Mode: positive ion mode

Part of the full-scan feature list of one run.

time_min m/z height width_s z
13.69 133.973 2.7e1 39 -
13.71 570.450 3.0e1 13 -
13.72 790.597 2.4e1 7 -
13.74 746.553 5.0e1 7 -
13.74 182.962 4.9e1 131 -
13.76 101.965 3.4e1 44 -
13.76 186.977 2.3e1 18 -
13.77 702.534 6.3e1 30 -
13.81 703.528 3.3e1 7 -
13.81 482.398 2.5e1 11 -
13.82 659.507 2.8e1 15 -
13.89 117.961 3.4e1 43 -
13.89 615.479 2.5e1 15 1
13.91 186.980 2.5e1 6 -
13.93 112.015 4.9e1 9 -
13.94 570.455 5.5e1 13 1
13.94 140.993 4.2e1 14 -
13.96 143.960 9.5e1 34 -
13.96 145.954 3.7e1 24 -
13.98 133.977 2.2e1 10 -
13.99 482.405 3.5e1 18 1
14.01 446.120 8.2e1 6 -
14.01 495.172 4.6e1 6 -
14.01 746.559 4.4e1 6 1
14.01 243.884 3.9e1 17 -
14.01 223.061 2.7e1 6 -
14.03 445.121 1.4e2 6 -
14.03 463.127 8.1e1 7 1
14.03 297.080 5.1e1 12 -
14.03 496.172 3.0e1 5 -
14.03 438.375 2.7e1 12 -
14.05 485.110 2.3e1 7 -
14.06 526.428 5.5e1 35 -
14.13 658.511 7.8e1 11 1
14.16 614.479 6.0e1 33 1
14.18 245.882 2.3e1 9 -
14.22 570.450 5.8e1 6 1
14.22 184.984 4.1e1 34 -
14.23 141.958 2.8e1 5 -
14.23 113.965 2.5e1 9 -
14.25 140.990 3.0e1 27 -
14.27 427.374 3.0e1 31 -
14.30 112.015 4.4e1 12 -
14.30 570.457 3.9e1 23 -
14.30 482.401 3.6e1 11 1
14.37 145.953 2.8e1 19 -
14.37 140.996 2.8e1 9 -
14.39 111.017 1.1e2 15 -
14.40 658.510 3.2e1 17 1
14.40 702.535 2.8e1 10 1
14.42 113.963 2.7e1 13 -
14.49 138.976 3.0e1 30 -
14.50 143.959 6.2e1 33 -
14.61 256.260 6.1e1 6 -
14.64 111.017 1.0e2 5 -
14.64 112.015 3.9e1 7 -
14.74 243.882 4.5e1 23 -
14.78 184.986 2.4e1 8 -
14.84 282.275 7.2e1 7 -
14.84 570.450 2.3e1 27 -
14.98 111.017 8.2e1 34 -
14.98 112.016 3.5e1 16 -
15.03 140.992 3.4e1 11 -
15.10 243.884 6.4e1 32 -
15.13 115.964 1.1e2 34 -
15.13 138.979 6.3e1 30 -
15.13 135.969 2.3e1 16 -
15.15 113.963 3.1e1 18 -
15.17 147.931 2.4e1 8 -
15.18 658.504 2.8e1 22 -
15.24 117.960 4.3e1 16 -
15.24 133.974 3.5e1 36 -
15.24 145.954 3.4e1 19 -
15.25 143.960 6.6e1 45 -
15.25 138.977 5.2e1 31 -
15.25 101.506 3.3e1 41 -
15.29 555.174 5.6e1 5 -
15.29 100.011 4.5e1 37 -
15.29 372.101 3.8e1 5 -
15.29 139.986 2.6e1 23 -
15.30 554.173 9.0e1 4 -
15.30 568.191 6.7e1 7 -
15.30 556.173 5.0e1 5 -
15.30 519.139 3.1e1 6 1
15.30 614.484 2.3e1 11 -
15.32 101.965 2.7e1 24 -
15.34 117.960 5.2e1 22 -
15.34 245.876 2.6e1 12 -
15.39 182.959 3.6e1 13 -
15.39 184.985 3.3e1 20 -
15.41 715.190 2.5e1 13 -
15.41 391.295 2.3e1 8 -
15.42 149.931 2.5e1 11 -
15.46 271.269 6.7e2 5 -
15.47 182.962 3.6e1 20 -
15.47 240.268 3.3e1 5 -
15.49 614.475 2.6e1 7 -
15.51 149.934 2.5e1 21 -
15.56 614.479 3.1e1 27 -
15.56 102.089 2.6e1 30 -
15.61 243.885 5.6e1 13 -
15.61 570.454 3.3e1 26 -
15.61 184.980 2.4e1 7 -
15.64 658.496 2.3e1 6 -
15.66 338.340 2.8e2 13 1
15.66 384.344 2.1e2 9 -
15.66 484.401 6.4e1 11 -
15.66 406.324 3.7e1 10 -
15.68 406.332 3.8e1 8 -
15.68 570.447 3.1e1 8 -
15.71 147.937 2.4e1 14 -
15.75 245.881 2.4e1 11 -
15.76 147.932 3.1e1 57 -
15.78 408.925 5.3e1 6 -
15.80 406.929 4.2e1 5 -
15.80 484.393 3.6e1 6 -
15.80 410.921 3.1e1 5 -
15.80 658.504 2.8e1 6 -
15.80 526.425 2.8e1 48 -
15.81 536.163 3.3e1 40 -
15.83 149.935 2.7e1 13 -
15.86 570.453 2.9e1 5 1
15.93 111.017 3.1e1 10 -
15.95 284.292 1.6e2 5 1
16.00 143.957 2.7e1 19 -
16.02 310.308 1.4e2 5 -
16.02 149.931 2.6e1 9 -
16.07 338.338 4.6e1 11 -
16.36 149.934 2.5e1 23 -
16.44 243.881 2.5e1 8 -
16.51 101.070 2.0e2 123 -
16.54 102.090 2.9e1 66 -
16.68 391.276 9.4e1 6 -
16.78 610.182 6.6e1 10 -
16.78 611.183 5.4e1 6 1
16.95 536.164 1.1e2 9 1
17.02 228.193 3.8e1 4 -
17.04 338.338 1.0e2 4 -
17.04 228.197 3.4e1 10 -
17.16 144.983 2.3e1 15 -
17.28 102.089 3.0e1 9 -
17.58 102.126 5.1e1 8 1
17.60 102.090 7.4e1 5 -
17.68 357.258 2.7e1 7 -
17.73 158.964 3.7e1 8 -
17.75 242.927 3.8e1 4 -
17.80 140.994 3.6e2 5 -
17.82 100.507 6.7e2 5 -
17.82 139.987 3.6e2 4 -
17.82 133.975 2.1e2 7 -
17.82 111.018 1.6e2 9 -
17.82 101.508 1.4e2 4 -
17.82 100.012 1.2e2 7 -
17.82 101.011 1.1e2 6 -
17.82 410.795 5.6e1 8 -
17.82 105.959 4.0e1 5 -
17.82 102.508 3.6e1 5 -
17.82 276.899 3.1e1 6 -
17.84 115.962 4.4e2 6 -
17.84 182.962 1.9e2 7 -
17.84 223.986 8.0e1 8 -
17.84 185.987 4.3e1 14 -
17.84 272.886 4.0e1 11 -
17.84 119.963 3.2e1 6 -
17.85 154.967 1.6e2 10 -
17.85 137.963 1.4e2 9 -
17.85 299.887 5.9e1 9 -
17.85 153.961 5.4e1 6 -
17.85 158.002 3.1e1 4 -
17.85 243.888 2.6e1 7 -
17.87 108.962 8.2e1 11 -
17.87 178.991 6.3e1 9 -
17.89 140.952 1.8e2 12 -
17.89 270.883 6.5e1 10 -
17.89 155.968 3.4e1 7 -
17.90 112.958 1.0e2 13 -
17.90 126.968 4.3e1 12 -
17.90 330.794 2.7e1 8 -
17.92 141.956 5.3e2 17 1
17.92 113.961 4.6e2 17 -
17.92 258.881 1.3e2 9 -
17.92 145.931 1.0e2 7 -
17.92 111.969 5.6e1 12 -
17.92 139.964 4.7e1 10 -
17.92 241.881 3.7e1 8 -
17.92 204.967 2.8e1 6 -
17.94 186.956 2.7e2 21 -
17.94 114.969 1.1e2 18 -
17.94 156.969 5.8e1 13 -
17.94 262.861 5.8e1 11 -
17.94 363.787 3.6e1 8 -
17.94 185.983 3.6e1 12 -
17.96 158.958 4.7e2 22 -
17.96 128.951 1.2e2 19 -
17.96 246.861 1.1e2 14 -
17.96 408.781 9.0e1 12 -
17.96 263.863 7.7e1 7 -
17.96 244.872 2.8e1 12 -
17.96 512.824 2.7e1 9 -
17.97 117.935 7.8e1 19 -
